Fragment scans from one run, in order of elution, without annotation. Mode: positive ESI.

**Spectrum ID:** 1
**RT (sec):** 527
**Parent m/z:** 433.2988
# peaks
mz = 164.9801 relInt = 23
mz = 179.0007 relInt = 100
mz = 179.9970 relInt = 59
mz = 180.9795 relInt = 25
mz = 194.9924 relInt = 40
mz = 197.0056 relInt = 49
mz = 198.9955 relInt = 17
mz = 211.9863 relInt = 18
mz = 213.0047 relInt = 75
mz = 214.9830 relInt = 37
mz = 228.9988 relInt = 62
mz = 229.9977 relInt = 20
mz = 232.9923 relInt = 22
mz = 249.0825 relInt = 26
//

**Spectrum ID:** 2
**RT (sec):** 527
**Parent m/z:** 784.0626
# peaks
mz = 115.0726 relInt = 40
mz = 117.0872 relInt = 72
mz = 184.0661 relInt = 82
mz = 186.1239 relInt = 100
mz = 190.8931 relInt = 31
mz = 233.1724 relInt = 62
mz = 290.9791 relInt = 35
mz = 292.2198 relInt = 35
mz = 363.7840 relInt = 31
mz = 365.1622 relInt = 39
mz = 389.2473 relInt = 38
mz = 390.2600 relInt = 45
mz = 505.3451 relInt = 31
mz = 738.4907 relInt = 40
//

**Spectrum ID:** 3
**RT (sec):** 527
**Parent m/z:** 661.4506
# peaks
mz = 111.1111 relInt = 100
mz = 130.0531 relInt = 61
mz = 151.1494 relInt = 50
mz = 157.1287 relInt = 73
mz = 173.1254 relInt = 64
mz = 201.1682 relInt = 70
mz = 327.0264 relInt = 68
mz = 329.9458 relInt = 52
mz = 375.1255 relInt = 57
mz = 546.6336 relInt = 55
mz = 563.5053 relInt = 61
mz = 566.6411 relInt = 51
mz = 600.4885 relInt = 50
mz = 658.4711 relInt = 55
//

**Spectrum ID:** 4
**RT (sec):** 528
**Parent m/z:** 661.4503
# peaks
mz = 125.0939 relInt = 29
mz = 176.1322 relInt = 21
mz = 229.1543 relInt = 16
mz = 360.7518 relInt = 18
mz = 390.1639 relInt = 17
mz = 441.7644 relInt = 21
mz = 489.7994 relInt = 15
mz = 491.3581 relInt = 18
mz = 543.0172 relInt = 24
mz = 551.3210 relInt = 16
mz = 565.5098 relInt = 22
mz = 623.6349 relInt = 15
mz = 627.5330 relInt = 15
mz = 661.4583 relInt = 100
//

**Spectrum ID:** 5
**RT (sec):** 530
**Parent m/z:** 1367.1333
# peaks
mz = 198.9742 relInt = 9
mz = 340.1922 relInt = 8
mz = 344.7568 relInt = 13
mz = 518.4374 relInt = 8
mz = 527.5684 relInt = 11
mz = 554.0128 relInt = 50
mz = 582.6695 relInt = 9
mz = 592.1949 relInt = 11
mz = 611.3767 relInt = 9
mz = 648.5215 relInt = 10
mz = 682.4884 relInt = 8
mz = 1111.1971 relInt = 10
mz = 1153.7117 relInt = 9
mz = 1367.1273 relInt = 100
//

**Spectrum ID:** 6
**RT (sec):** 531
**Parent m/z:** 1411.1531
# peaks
mz = 490.1799 relInt = 7
mz = 511.3405 relInt = 7
mz = 553.9962 relInt = 13
mz = 555.0460 relInt = 6
mz = 556.0120 relInt = 6
mz = 577.8912 relInt = 5
mz = 598.0349 relInt = 10
mz = 682.9914 relInt = 7
mz = 757.4991 relInt = 9
mz = 1195.1449 relInt = 5
mz = 1300.8949 relInt = 6
mz = 1406.1387 relInt = 6
mz = 1408.1531 relInt = 7
mz = 1411.1660 relInt = 100
//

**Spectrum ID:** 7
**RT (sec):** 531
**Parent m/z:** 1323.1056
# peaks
mz = 299.0522 relInt = 7
mz = 303.0593 relInt = 8
mz = 352.2094 relInt = 5
mz = 413.2955 relInt = 6
mz = 553.9943 relInt = 10
mz = 555.0105 relInt = 5
mz = 621.9265 relInt = 5
mz = 642.0688 relInt = 5
mz = 844.4331 relInt = 5
mz = 1106.1356 relInt = 4
mz = 1114.1949 relInt = 5
mz = 1152.3031 relInt = 6
mz = 1246.3973 relInt = 5
mz = 1323.1086 relInt = 100
//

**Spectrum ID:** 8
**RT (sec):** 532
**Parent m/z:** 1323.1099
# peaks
mz = 190.9528 relInt = 4
mz = 393.0325 relInt = 6
mz = 512.1498 relInt = 5
mz = 539.0601 relInt = 5
mz = 539.2015 relInt = 5
mz = 554.0142 relInt = 36
mz = 642.0552 relInt = 5
mz = 949.6664 relInt = 7
mz = 985.1305 relInt = 6
mz = 1152.2181 relInt = 5
mz = 1152.3022 relInt = 8
mz = 1154.3027 relInt = 5
mz = 1158.2224 relInt = 5
mz = 1323.0997 relInt = 100
//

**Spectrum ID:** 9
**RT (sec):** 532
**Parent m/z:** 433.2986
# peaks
mz = 149.0247 relInt = 28
mz = 164.9842 relInt = 54
mz = 179.0016 relInt = 70
mz = 194.9958 relInt = 40
mz = 197.0111 relInt = 100
mz = 198.9916 relInt = 20
mz = 199.9890 relInt = 17
mz = 213.0068 relInt = 36
mz = 214.9847 relInt = 27
mz = 228.9997 relInt = 58
mz = 247.0057 relInt = 20
mz = 249.0765 relInt = 24
mz = 263.0925 relInt = 18
mz = 267.0881 relInt = 15
//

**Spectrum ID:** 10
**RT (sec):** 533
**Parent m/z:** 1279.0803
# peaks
mz = 149.0757 relInt = 4
mz = 183.0962 relInt = 4
mz = 357.1271 relInt = 5
mz = 403.4099 relInt = 5
mz = 465.1689 relInt = 4
mz = 554.0011 relInt = 5
mz = 707.5222 relInt = 4
mz = 717.0767 relInt = 4
mz = 721.7797 relInt = 4
mz = 724.0520 relInt = 4
mz = 782.8207 relInt = 4
mz = 978.8361 relInt = 5
mz = 1141.2916 relInt = 4
mz = 1279.0753 relInt = 100
//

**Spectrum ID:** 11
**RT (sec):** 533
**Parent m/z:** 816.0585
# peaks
mz = 103.0410 relInt = 8
mz = 233.1697 relInt = 9
mz = 251.1307 relInt = 7
mz = 323.3027 relInt = 6
mz = 325.1381 relInt = 9
mz = 330.1602 relInt = 7
mz = 356.0796 relInt = 8
mz = 371.2484 relInt = 6
mz = 386.0381 relInt = 11
mz = 493.1985 relInt = 7
mz = 535.4041 relInt = 6
mz = 777.5286 relInt = 7
mz = 814.4304 relInt = 8
mz = 816.0564 relInt = 100
//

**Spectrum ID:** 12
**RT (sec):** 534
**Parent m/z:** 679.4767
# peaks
mz = 97.0645 relInt = 14
mz = 117.0900 relInt = 29
mz = 157.1218 relInt = 100
mz = 176.0615 relInt = 15
mz = 215.1671 relInt = 42
mz = 241.0764 relInt = 16
mz = 302.0739 relInt = 15
mz = 353.2426 relInt = 17
mz = 455.3419 relInt = 14
mz = 475.1885 relInt = 18
mz = 487.3317 relInt = 17
mz = 545.4293 relInt = 15
mz = 632.4606 relInt = 15
mz = 677.4408 relInt = 30
//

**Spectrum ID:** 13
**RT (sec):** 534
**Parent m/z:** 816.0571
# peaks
mz = 108.0895 relInt = 13
mz = 115.0740 relInt = 11
mz = 117.0866 relInt = 10
mz = 157.1050 relInt = 16
mz = 175.1327 relInt = 27
mz = 176.1334 relInt = 13
mz = 191.9036 relInt = 13
mz = 342.2314 relInt = 11
mz = 403.7654 relInt = 10
mz = 489.3082 relInt = 11
mz = 565.5199 relInt = 9
mz = 793.9182 relInt = 10
mz = 795.5468 relInt = 11
mz = 816.0563 relInt = 100
//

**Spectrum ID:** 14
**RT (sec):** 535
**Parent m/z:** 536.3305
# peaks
mz = 147.1148 relInt = 8
mz = 253.0417 relInt = 100
mz = 254.0495 relInt = 19
mz = 271.0509 relInt = 6
mz = 282.2795 relInt = 9
mz = 309.1042 relInt = 87
mz = 310.1112 relInt = 16
mz = 363.7867 relInt = 5
mz = 365.1676 relInt = 72
mz = 366.1703 relInt = 14
mz = 367.1696 relInt = 4
mz = 383.1754 relInt = 5
mz = 421.2320 relInt = 15
mz = 499.2720 relInt = 5
//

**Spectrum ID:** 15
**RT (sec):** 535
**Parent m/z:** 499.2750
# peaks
mz = 121.0205 relInt = 18
mz = 123.0555 relInt = 13
mz = 153.0031 relInt = 25
mz = 155.0252 relInt = 18
mz = 171.0143 relInt = 100
mz = 172.0184 relInt = 15
mz = 235.9580 relInt = 17
mz = 239.0100 relInt = 15
mz = 251.1639 relInt = 15
mz = 456.3306 relInt = 13
mz = 484.3248 relInt = 13
mz = 497.3883 relInt = 17
mz = 497.5171 relInt = 15
mz = 499.2791 relInt = 56
//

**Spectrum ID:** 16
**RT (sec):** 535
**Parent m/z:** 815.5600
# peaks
mz = 106.9660 relInt = 5
mz = 117.0907 relInt = 11
mz = 118.0966 relInt = 4
mz = 157.1264 relInt = 4
mz = 175.1282 relInt = 4
mz = 215.1466 relInt = 5
mz = 250.1810 relInt = 4
mz = 337.1018 relInt = 9
mz = 339.1819 relInt = 4
mz = 340.3563 relInt = 7
mz = 341.3605 relInt = 8
mz = 371.2383 relInt = 5
mz = 421.2345 relInt = 5
mz = 815.5667 relInt = 100
//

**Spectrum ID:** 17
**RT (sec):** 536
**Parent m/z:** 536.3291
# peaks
mz = 147.1180 relInt = 6
mz = 253.0103 relInt = 4
mz = 253.0432 relInt = 84
mz = 254.0490 relInt = 10
mz = 255.0525 relInt = 3
mz = 271.0510 relInt = 4
mz = 282.2805 relInt = 6
mz = 309.1049 relInt = 100
mz = 310.1071 relInt = 15
mz = 365.1669 relInt = 87
mz = 366.1666 relInt = 18
mz = 421.2293 relInt = 17
mz = 422.2347 relInt = 5
mz = 499.2762 relInt = 6
//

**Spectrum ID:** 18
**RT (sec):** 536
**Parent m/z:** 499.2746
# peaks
mz = 121.0122 relInt = 29
mz = 154.1246 relInt = 13
mz = 155.0191 relInt = 7
mz = 171.0192 relInt = 25
mz = 187.1152 relInt = 9
mz = 266.0770 relInt = 8
mz = 343.1268 relInt = 8
mz = 366.1687 relInt = 9
mz = 386.3477 relInt = 11
mz = 423.2147 relInt = 7
mz = 496.5787 relInt = 8
mz = 497.2418 relInt = 8
mz = 497.3643 relInt = 8
mz = 499.2762 relInt = 100
//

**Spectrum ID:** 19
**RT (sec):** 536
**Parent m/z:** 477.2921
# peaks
mz = 121.0129 relInt = 5
mz = 122.0182 relInt = 4
mz = 137.0079 relInt = 4
mz = 147.1202 relInt = 8
mz = 171.0143 relInt = 10
mz = 172.0155 relInt = 11
mz = 205.1027 relInt = 6
mz = 221.1077 relInt = 5
mz = 253.0414 relInt = 100
mz = 254.0468 relInt = 23
mz = 309.1059 relInt = 41
mz = 310.1110 relInt = 5
mz = 365.1685 relInt = 21
mz = 366.1765 relInt = 6
//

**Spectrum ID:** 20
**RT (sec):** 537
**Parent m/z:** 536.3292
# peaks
mz = 117.0692 relInt = 9
mz = 148.1176 relInt = 8
mz = 151.0703 relInt = 7
mz = 253.0406 relInt = 100
mz = 282.2837 relInt = 11
mz = 283.2799 relInt = 9
mz = 309.1039 relInt = 81
mz = 310.0992 relInt = 18
mz = 365.1642 relInt = 86
mz = 366.1686 relInt = 22
mz = 383.1721 relInt = 8
mz = 408.7769 relInt = 12
mz = 421.2288 relInt = 20
mz = 422.2427 relInt = 8
//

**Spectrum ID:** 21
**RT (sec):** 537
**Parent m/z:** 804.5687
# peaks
mz = 115.0751 relInt = 13
mz = 117.0936 relInt = 31
mz = 143.0766 relInt = 13
mz = 157.1242 relInt = 15
mz = 175.1319 relInt = 100
mz = 233.1722 relInt = 26
mz = 234.1760 relInt = 17
mz = 235.1776 relInt = 10
mz = 291.2163 relInt = 37
mz = 389.2506 relInt = 20
mz = 447.2884 relInt = 15
mz = 503.3108 relInt = 9
mz = 505.3241 relInt = 9
mz = 545.3740 relInt = 16
//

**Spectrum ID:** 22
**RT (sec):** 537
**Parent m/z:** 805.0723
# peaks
mz = 115.0745 relInt = 51
mz = 117.0891 relInt = 100
mz = 175.1330 relInt = 59
mz = 233.1753 relInt = 82
mz = 248.8655 relInt = 21
mz = 251.1833 relInt = 27
mz = 271.1562 relInt = 26
mz = 291.2177 relInt = 64
mz = 313.1984 relInt = 29
mz = 332.2087 relInt = 26
mz = 409.2645 relInt = 21
mz = 679.4346 relInt = 22
mz = 719.4890 relInt = 29
mz = 795.5634 relInt = 21
//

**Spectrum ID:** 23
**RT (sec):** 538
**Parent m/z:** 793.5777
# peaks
mz = 99.0795 relInt = 22
mz = 115.0772 relInt = 73
mz = 117.0914 relInt = 100
mz = 137.1061 relInt = 26
mz = 139.0857 relInt = 15
mz = 146.1035 relInt = 17
mz = 175.1311 relInt = 75
mz = 176.1353 relInt = 22
mz = 233.1758 relInt = 52
mz = 234.2072 relInt = 16
mz = 291.2156 relInt = 18
mz = 367.2601 relInt = 20
mz = 413.2265 relInt = 16
mz = 425.3253 relInt = 18
//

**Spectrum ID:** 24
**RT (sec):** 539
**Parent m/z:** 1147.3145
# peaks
mz = 223.0626 relInt = 20
mz = 281.0517 relInt = 22
mz = 297.0845 relInt = 17
mz = 299.0635 relInt = 29
mz = 355.0727 relInt = 100
mz = 356.0661 relInt = 39
mz = 357.0702 relInt = 23
mz = 359.0284 relInt = 24
mz = 371.1039 relInt = 46
mz = 372.1045 relInt = 25
mz = 429.0908 relInt = 46
mz = 430.0813 relInt = 15
mz = 445.1203 relInt = 12
mz = 446.1189 relInt = 16
//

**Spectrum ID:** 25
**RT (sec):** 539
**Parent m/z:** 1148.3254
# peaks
mz = 299.0592 relInt = 15
mz = 341.0144 relInt = 20
mz = 355.0732 relInt = 100
mz = 356.0717 relInt = 74
mz = 357.0724 relInt = 19
mz = 359.0310 relInt = 24
mz = 371.1043 relInt = 51
mz = 372.1017 relInt = 18
mz = 429.0919 relInt = 54
mz = 430.0936 relInt = 21
mz = 431.0897 relInt = 22
mz = 445.1215 relInt = 18
mz = 446.1263 relInt = 15
mz = 447.1217 relInt = 17
//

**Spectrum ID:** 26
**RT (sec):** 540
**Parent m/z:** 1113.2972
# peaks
mz = 149.0465 relInt = 16
mz = 221.0874 relInt = 38
mz = 225.0441 relInt = 34
mz = 239.0976 relInt = 61
mz = 281.0537 relInt = 29
mz = 295.1068 relInt = 22
mz = 299.0635 relInt = 65
mz = 300.0651 relInt = 19
mz = 341.0218 relInt = 33
mz = 355.0724 relInt = 100
mz = 356.0732 relInt = 38
mz = 357.0733 relInt = 16
mz = 359.0316 relInt = 30
mz = 429.0864 relInt = 42
//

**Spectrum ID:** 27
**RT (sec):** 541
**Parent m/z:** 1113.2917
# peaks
mz = 167.0560 relInt = 29
mz = 221.0874 relInt = 37
mz = 222.0872 relInt = 21
mz = 225.0479 relInt = 27
mz = 239.0967 relInt = 64
mz = 240.0962 relInt = 19
mz = 281.0531 relInt = 41
mz = 299.0630 relInt = 41
mz = 341.0179 relInt = 36
mz = 355.0712 relInt = 100
mz = 356.0664 relInt = 32
mz = 359.0266 relInt = 38
mz = 429.0887 relInt = 60
mz = 431.0897 relInt = 21
//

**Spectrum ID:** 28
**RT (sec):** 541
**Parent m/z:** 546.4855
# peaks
mz = 98.9848 relInt = 22
mz = 117.0823 relInt = 23
mz = 133.1066 relInt = 24
mz = 191.9503 relInt = 22
mz = 202.1725 relInt = 22
mz = 293.2009 relInt = 17
mz = 298.3551 relInt = 18
mz = 305.1473 relInt = 23
mz = 363.2324 relInt = 18
mz = 492.4481 relInt = 18
mz = 493.9937 relInt = 22
mz = 528.4746 relInt = 40
mz = 544.3831 relInt = 20
mz = 546.4817 relInt = 100
//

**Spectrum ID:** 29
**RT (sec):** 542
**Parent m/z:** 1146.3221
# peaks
mz = 281.0517 relInt = 32
mz = 297.0825 relInt = 21
mz = 299.0594 relInt = 26
mz = 341.0163 relInt = 22
mz = 355.0720 relInt = 100
mz = 356.0714 relInt = 34
mz = 357.0645 relInt = 29
mz = 359.0228 relInt = 33
mz = 371.1014 relInt = 83
mz = 372.1049 relInt = 21
mz = 373.0839 relInt = 28
mz = 429.0842 relInt = 38
mz = 430.0914 relInt = 34
mz = 445.1198 relInt = 40
//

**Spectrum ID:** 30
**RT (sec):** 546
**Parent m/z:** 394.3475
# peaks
mz = 116.1064 relInt = 4
mz = 134.0965 relInt = 13
mz = 194.2037 relInt = 5
mz = 229.1945 relInt = 3
mz = 253.1964 relInt = 4
mz = 272.9149 relInt = 4
mz = 281.2073 relInt = 4
mz = 302.0603 relInt = 3
mz = 312.3287 relInt = 4
mz = 322.2441 relInt = 4
mz = 322.2756 relInt = 6
mz = 323.2691 relInt = 6
mz = 339.2929 relInt = 4
mz = 394.3515 relInt = 100
//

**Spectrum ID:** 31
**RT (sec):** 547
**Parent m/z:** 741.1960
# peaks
mz = 147.0645 relInt = 23
mz = 149.0440 relInt = 26
mz = 167.0554 relInt = 23
mz = 225.0421 relInt = 31
mz = 239.0943 relInt = 29
mz = 281.0511 relInt = 65
mz = 285.0079 relInt = 14
mz = 299.0602 relInt = 100
mz = 300.0601 relInt = 27
mz = 341.0181 relInt = 35
mz = 344.9792 relInt = 14
mz = 355.0656 relInt = 16
mz = 359.0267 relInt = 41
mz = 415.0375 relInt = 24
//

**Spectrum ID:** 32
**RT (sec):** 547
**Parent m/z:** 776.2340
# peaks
mz = 223.0652 relInt = 27
mz = 281.0529 relInt = 23
mz = 285.0108 relInt = 24
mz = 297.0829 relInt = 12
mz = 299.0619 relInt = 25
mz = 341.0201 relInt = 25
mz = 342.0240 relInt = 9
mz = 355.0716 relInt = 100
mz = 356.0744 relInt = 19
mz = 357.0728 relInt = 17
mz = 359.0327 relInt = 26
mz = 360.0295 relInt = 10
mz = 371.1001 relInt = 11
mz = 429.0887 relInt = 19
//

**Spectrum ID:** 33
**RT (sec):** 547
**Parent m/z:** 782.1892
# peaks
mz = 223.0672 relInt = 10
mz = 286.0175 relInt = 11
mz = 301.0559 relInt = 22
mz = 337.1145 relInt = 9
mz = 355.0659 relInt = 14
mz = 356.0695 relInt = 16
mz = 357.0638 relInt = 33
mz = 358.0701 relInt = 10
mz = 360.0621 relInt = 12
mz = 361.0282 relInt = 11
mz = 373.0927 relInt = 10
mz = 416.0473 relInt = 10
mz = 432.0997 relInt = 10
mz = 782.1884 relInt = 100
//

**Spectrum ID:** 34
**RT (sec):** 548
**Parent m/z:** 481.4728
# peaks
mz = 99.0426 relInt = 10
mz = 198.1507 relInt = 10
mz = 209.0084 relInt = 12
mz = 225.2289 relInt = 17
mz = 226.2145 relInt = 100
mz = 227.2198 relInt = 17
mz = 254.2421 relInt = 11
mz = 281.2901 relInt = 9
mz = 282.2371 relInt = 13
mz = 282.2794 relInt = 93
mz = 283.2820 relInt = 34
mz = 293.1970 relInt = 10
mz = 310.3041 relInt = 14
mz = 479.3983 relInt = 12
//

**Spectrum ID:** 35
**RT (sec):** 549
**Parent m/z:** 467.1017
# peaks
mz = 116.9875 relInt = 85
mz = 123.1194 relInt = 63
mz = 151.1041 relInt = 82
mz = 152.1252 relInt = 87
mz = 187.1193 relInt = 74
mz = 202.0445 relInt = 81
mz = 210.1930 relInt = 62
mz = 260.1667 relInt = 83
mz = 326.9909 relInt = 71
mz = 329.1835 relInt = 100
mz = 345.0066 relInt = 82
mz = 431.0868 relInt = 63
mz = 446.2936 relInt = 67
mz = 447.3287 relInt = 70
//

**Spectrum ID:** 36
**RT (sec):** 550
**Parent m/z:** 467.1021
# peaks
mz = 139.0727 relInt = 5
mz = 157.0603 relInt = 6
mz = 195.1101 relInt = 5
mz = 299.0696 relInt = 4
mz = 299.1642 relInt = 6
mz = 300.0681 relInt = 4
mz = 311.2769 relInt = 7
mz = 338.1239 relInt = 5
mz = 344.0149 relInt = 7
mz = 362.0202 relInt = 5
mz = 379.3442 relInt = 5
mz = 433.0722 relInt = 4
mz = 465.4487 relInt = 6
mz = 467.0975 relInt = 100
//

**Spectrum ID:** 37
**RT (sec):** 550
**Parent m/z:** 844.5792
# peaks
mz = 117.0888 relInt = 9
mz = 175.1077 relInt = 6
mz = 175.1293 relInt = 13
mz = 186.1244 relInt = 12
mz = 206.8801 relInt = 8
mz = 246.8419 relInt = 6
mz = 389.2485 relInt = 11
mz = 391.1175 relInt = 7
mz = 423.0530 relInt = 7
mz = 511.1500 relInt = 8
mz = 671.3372 relInt = 7
mz = 679.4946 relInt = 7
mz = 842.1043 relInt = 7
mz = 844.5830 relInt = 100
//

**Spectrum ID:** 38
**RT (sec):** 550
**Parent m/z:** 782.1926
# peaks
mz = 140.8988 relInt = 14
mz = 149.0475 relInt = 15
mz = 201.1669 relInt = 14
mz = 256.9604 relInt = 14
mz = 277.1419 relInt = 16
mz = 283.0599 relInt = 15
mz = 345.9848 relInt = 17
mz = 355.0372 relInt = 14
mz = 356.0669 relInt = 16
mz = 374.1025 relInt = 18
mz = 387.2500 relInt = 16
mz = 615.4729 relInt = 17
mz = 662.1951 relInt = 14
mz = 782.1920 relInt = 100
//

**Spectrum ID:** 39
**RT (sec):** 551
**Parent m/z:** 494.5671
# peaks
mz = 137.0099 relInt = 7
mz = 189.1606 relInt = 10
mz = 251.0525 relInt = 8
mz = 274.8017 relInt = 7
mz = 280.8504 relInt = 6
mz = 287.0135 relInt = 6
mz = 298.9472 relInt = 7
mz = 325.1513 relInt = 8
mz = 371.8024 relInt = 7
mz = 379.8155 relInt = 7
mz = 400.1284 relInt = 10
mz = 408.7617 relInt = 6
mz = 492.4916 relInt = 6
mz = 494.5627 relInt = 100
//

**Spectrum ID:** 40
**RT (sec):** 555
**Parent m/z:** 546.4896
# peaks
mz = 120.9984 relInt = 50
mz = 140.1463 relInt = 37
mz = 179.1062 relInt = 32
mz = 199.1526 relInt = 57
mz = 264.1333 relInt = 31
mz = 282.2966 relInt = 31
mz = 311.2684 relInt = 29
mz = 380.3553 relInt = 29
mz = 381.2269 relInt = 28
mz = 390.9576 relInt = 34
mz = 493.9933 relInt = 57
mz = 505.9931 relInt = 29
mz = 516.4113 relInt = 31
mz = 546.4849 relInt = 100
//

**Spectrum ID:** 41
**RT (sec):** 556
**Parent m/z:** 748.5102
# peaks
mz = 95.0886 relInt = 16
mz = 100.1169 relInt = 13
mz = 184.0713 relInt = 10
mz = 192.1068 relInt = 9
mz = 215.1639 relInt = 11
mz = 259.1549 relInt = 14
mz = 275.1880 relInt = 9
mz = 319.1053 relInt = 10
mz = 356.9389 relInt = 14
mz = 396.1629 relInt = 10
mz = 411.0367 relInt = 9
mz = 424.7430 relInt = 11
mz = 548.5255 relInt = 8
mz = 748.5064 relInt = 100
//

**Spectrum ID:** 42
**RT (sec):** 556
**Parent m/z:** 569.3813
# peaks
mz = 149.1345 relInt = 80
mz = 236.0606 relInt = 89
mz = 242.0710 relInt = 100
mz = 284.2605 relInt = 77
mz = 285.0990 relInt = 88
mz = 310.2812 relInt = 66
mz = 328.3383 relInt = 74
mz = 378.3254 relInt = 77
mz = 394.2989 relInt = 71
mz = 424.1341 relInt = 53
mz = 480.1619 relInt = 52
mz = 491.0064 relInt = 62
mz = 566.6269 relInt = 55
mz = 567.3997 relInt = 65
//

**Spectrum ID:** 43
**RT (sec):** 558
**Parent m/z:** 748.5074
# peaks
mz = 149.0610 relInt = 18
mz = 157.1236 relInt = 30
mz = 174.0925 relInt = 16
mz = 177.1151 relInt = 21
mz = 240.0943 relInt = 19
mz = 315.1652 relInt = 18
mz = 340.2955 relInt = 15
mz = 384.9283 relInt = 15
mz = 412.2944 relInt = 17
mz = 429.0793 relInt = 16
mz = 577.4059 relInt = 15
mz = 631.4500 relInt = 18
mz = 746.5648 relInt = 21
mz = 748.5130 relInt = 100
//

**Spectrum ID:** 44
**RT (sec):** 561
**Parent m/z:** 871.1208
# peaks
mz = 97.0652 relInt = 83
mz = 186.1222 relInt = 96
mz = 233.1773 relInt = 77
mz = 244.0681 relInt = 100
mz = 274.1802 relInt = 79
mz = 291.2106 relInt = 81
mz = 291.2276 relInt = 68
mz = 332.9031 relInt = 72
mz = 447.8111 relInt = 73
mz = 621.4265 relInt = 94
mz = 703.0501 relInt = 69
mz = 703.5632 relInt = 81
mz = 735.4757 relInt = 76
mz = 796.5564 relInt = 79
//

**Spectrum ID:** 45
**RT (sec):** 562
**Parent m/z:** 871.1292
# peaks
mz = 117.0907 relInt = 100
mz = 157.1110 relInt = 33
mz = 175.1301 relInt = 57
mz = 185.0857 relInt = 31
mz = 215.1431 relInt = 50
mz = 233.1468 relInt = 36
mz = 233.1656 relInt = 49
mz = 251.1511 relInt = 34
mz = 291.2073 relInt = 82
mz = 304.0466 relInt = 30
mz = 323.9297 relInt = 28
mz = 619.4028 relInt = 35
mz = 623.0184 relInt = 33
mz = 705.3357 relInt = 33
//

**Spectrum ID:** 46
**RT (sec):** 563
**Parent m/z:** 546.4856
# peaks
mz = 135.1093 relInt = 78
mz = 137.1362 relInt = 72
mz = 163.0758 relInt = 60
mz = 177.1635 relInt = 59
mz = 181.0871 relInt = 57
mz = 205.1872 relInt = 80
mz = 262.2604 relInt = 70
mz = 285.1869 relInt = 83
mz = 299.2939 relInt = 75
mz = 383.3756 relInt = 61
mz = 390.3750 relInt = 65
mz = 423.1329 relInt = 65
mz = 528.4852 relInt = 100
mz = 546.4787 relInt = 85
//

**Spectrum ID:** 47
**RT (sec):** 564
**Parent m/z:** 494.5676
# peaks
mz = 128.0591 relInt = 12
mz = 144.0942 relInt = 11
mz = 170.9982 relInt = 10
mz = 172.8594 relInt = 16
mz = 240.2334 relInt = 10
mz = 318.7972 relInt = 11
mz = 319.7830 relInt = 11
mz = 363.8055 relInt = 11
mz = 375.1604 relInt = 10
mz = 384.1655 relInt = 11
mz = 391.3245 relInt = 12
mz = 408.7911 relInt = 21
mz = 426.8181 relInt = 12
mz = 494.5700 relInt = 100
//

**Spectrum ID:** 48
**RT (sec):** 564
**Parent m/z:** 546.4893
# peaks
mz = 115.0809 relInt = 41
mz = 187.1532 relInt = 20
mz = 196.1797 relInt = 25
mz = 303.2438 relInt = 29
mz = 355.2788 relInt = 19
mz = 378.9943 relInt = 28
mz = 381.1186 relInt = 30
mz = 381.1547 relInt = 31
mz = 404.3241 relInt = 25
mz = 455.3520 relInt = 16
mz = 467.5078 relInt = 19
mz = 529.4689 relInt = 23
mz = 544.3935 relInt = 19
mz = 546.4885 relInt = 100
//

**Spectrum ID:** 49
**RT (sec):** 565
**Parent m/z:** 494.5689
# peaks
mz = 137.0052 relInt = 13
mz = 172.0206 relInt = 11
mz = 189.1590 relInt = 12
mz = 212.2002 relInt = 14
mz = 253.0559 relInt = 14
mz = 263.8098 relInt = 11
mz = 269.2558 relInt = 11
mz = 310.3122 relInt = 11
mz = 318.7932 relInt = 21
mz = 381.8116 relInt = 11
mz = 410.4277 relInt = 16
mz = 453.7820 relInt = 12
mz = 491.2444 relInt = 16
mz = 494.5705 relInt = 100
//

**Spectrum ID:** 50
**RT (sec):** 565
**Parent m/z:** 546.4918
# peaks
mz = 111.0814 relInt = 91
mz = 177.1617 relInt = 42
mz = 190.8961 relInt = 50
mz = 227.1275 relInt = 43
mz = 269.3025 relInt = 64
mz = 275.2378 relInt = 42
mz = 322.2646 relInt = 60
mz = 350.1463 relInt = 51
mz = 411.9925 relInt = 45
mz = 487.2993 relInt = 49
mz = 499.4649 relInt = 58
mz = 528.4596 relInt = 82
mz = 529.4740 relInt = 61
mz = 546.4865 relInt = 100
//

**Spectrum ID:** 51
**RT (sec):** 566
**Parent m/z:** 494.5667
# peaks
mz = 171.0130 relInt = 24
mz = 216.9572 relInt = 14
mz = 226.0867 relInt = 11
mz = 270.3140 relInt = 13
mz = 318.7799 relInt = 17
mz = 334.8108 relInt = 13
mz = 355.1345 relInt = 11
mz = 361.8295 relInt = 14
mz = 371.7894 relInt = 11
mz = 381.8036 relInt = 14
mz = 401.3730 relInt = 13
mz = 408.7911 relInt = 14
mz = 453.8020 relInt = 14
mz = 494.5713 relInt = 100
//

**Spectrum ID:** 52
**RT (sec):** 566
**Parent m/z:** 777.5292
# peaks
mz = 157.1282 relInt = 15
mz = 158.0547 relInt = 15
mz = 190.9030 relInt = 17
mz = 221.0698 relInt = 16
mz = 282.0682 relInt = 14
mz = 381.1726 relInt = 15
mz = 401.2225 relInt = 19
mz = 417.1232 relInt = 14
mz = 445.1263 relInt = 15
mz = 590.7249 relInt = 14
mz = 593.2460 relInt = 14
mz = 643.9969 relInt = 22
mz = 700.1172 relInt = 14
mz = 777.5336 relInt = 100
//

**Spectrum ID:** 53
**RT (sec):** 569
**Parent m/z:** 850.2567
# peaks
mz = 223.0594 relInt = 13
mz = 281.0535 relInt = 15
mz = 285.0105 relInt = 15
mz = 299.0600 relInt = 20
mz = 300.0583 relInt = 11
mz = 341.0213 relInt = 15
mz = 355.0685 relInt = 100
mz = 356.0676 relInt = 42
mz = 357.0685 relInt = 23
mz = 359.0234 relInt = 22
mz = 371.1024 relInt = 25
mz = 372.1041 relInt = 15
mz = 373.1073 relInt = 13
mz = 429.0944 relInt = 30
//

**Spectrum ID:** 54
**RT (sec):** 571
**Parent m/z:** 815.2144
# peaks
mz = 149.0458 relInt = 21
mz = 221.0837 relInt = 23
mz = 225.0440 relInt = 24
mz = 239.0951 relInt = 44
mz = 281.0527 relInt = 33
mz = 285.0103 relInt = 22
mz = 299.0625 relInt = 63
mz = 300.0630 relInt = 15
mz = 341.0198 relInt = 16
mz = 355.0694 relInt = 100
mz = 356.0707 relInt = 26
mz = 357.0708 relInt = 17
mz = 359.0300 relInt = 24
mz = 415.0374 relInt = 18
//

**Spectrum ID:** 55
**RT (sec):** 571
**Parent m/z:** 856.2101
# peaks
mz = 223.0672 relInt = 14
mz = 267.0009 relInt = 10
mz = 285.0095 relInt = 10
mz = 299.0638 relInt = 10
mz = 301.0622 relInt = 12
mz = 341.0146 relInt = 10
mz = 343.0195 relInt = 8
mz = 355.0730 relInt = 41
mz = 356.0721 relInt = 22
mz = 357.0656 relInt = 38
mz = 358.0686 relInt = 15
mz = 359.0661 relInt = 10
mz = 373.0963 relInt = 10
mz = 856.2083 relInt = 100
//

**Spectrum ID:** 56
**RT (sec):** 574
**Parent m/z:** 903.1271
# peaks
mz = 117.0914 relInt = 100
mz = 157.1060 relInt = 30
mz = 175.1320 relInt = 95
mz = 233.1742 relInt = 40
mz = 234.1744 relInt = 41
mz = 244.1634 relInt = 40
mz = 273.2090 relInt = 56
mz = 338.1100 relInt = 30
mz = 383.0373 relInt = 30
mz = 456.0685 relInt = 36
mz = 519.4236 relInt = 32
mz = 621.4469 relInt = 34
mz = 728.4944 relInt = 35
mz = 900.6772 relInt = 29
//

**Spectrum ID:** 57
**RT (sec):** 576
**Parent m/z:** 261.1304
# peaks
mz = 117.9603 relInt = 3
mz = 152.1095 relInt = 15
mz = 192.8720 relInt = 7
mz = 242.1132 relInt = 10
mz = 261.1277 relInt = 100
//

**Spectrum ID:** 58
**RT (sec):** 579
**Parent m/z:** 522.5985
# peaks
mz = 102.1308 relInt = 5
mz = 147.0666 relInt = 6
mz = 149.0479 relInt = 5
mz = 167.0612 relInt = 5
mz = 266.0267 relInt = 4
mz = 281.0556 relInt = 8
mz = 285.0244 relInt = 5
mz = 301.0574 relInt = 10
mz = 344.9817 relInt = 5
mz = 346.9710 relInt = 5
mz = 347.9777 relInt = 5
mz = 417.0375 relInt = 5
mz = 458.1004 relInt = 5
mz = 522.5974 relInt = 100
//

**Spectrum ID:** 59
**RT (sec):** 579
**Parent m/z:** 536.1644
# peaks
mz = 147.0646 relInt = 19
mz = 149.0449 relInt = 26
mz = 167.0566 relInt = 29
mz = 225.0439 relInt = 14
mz = 281.0525 relInt = 71
mz = 282.0505 relInt = 23
mz = 283.0513 relInt = 10
mz = 299.0647 relInt = 100
mz = 300.0630 relInt = 18
mz = 301.0590 relInt = 13
mz = 326.9676 relInt = 13
mz = 344.9760 relInt = 16
mz = 359.0319 relInt = 10
mz = 415.0338 relInt = 14
//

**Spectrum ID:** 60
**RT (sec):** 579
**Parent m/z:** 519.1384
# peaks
mz = 149.0454 relInt = 48
mz = 167.0585 relInt = 10
mz = 207.0349 relInt = 13
mz = 221.0846 relInt = 12
mz = 225.0442 relInt = 18
mz = 239.0948 relInt = 11
mz = 281.0536 relInt = 48
mz = 282.0541 relInt = 16
mz = 283.0366 relInt = 16
mz = 299.0634 relInt = 100
mz = 300.0638 relInt = 30
mz = 326.9649 relInt = 21
mz = 344.9782 relInt = 24
mz = 415.0384 relInt = 13
//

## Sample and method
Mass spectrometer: maXis
Method: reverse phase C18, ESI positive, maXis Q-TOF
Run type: blank
Data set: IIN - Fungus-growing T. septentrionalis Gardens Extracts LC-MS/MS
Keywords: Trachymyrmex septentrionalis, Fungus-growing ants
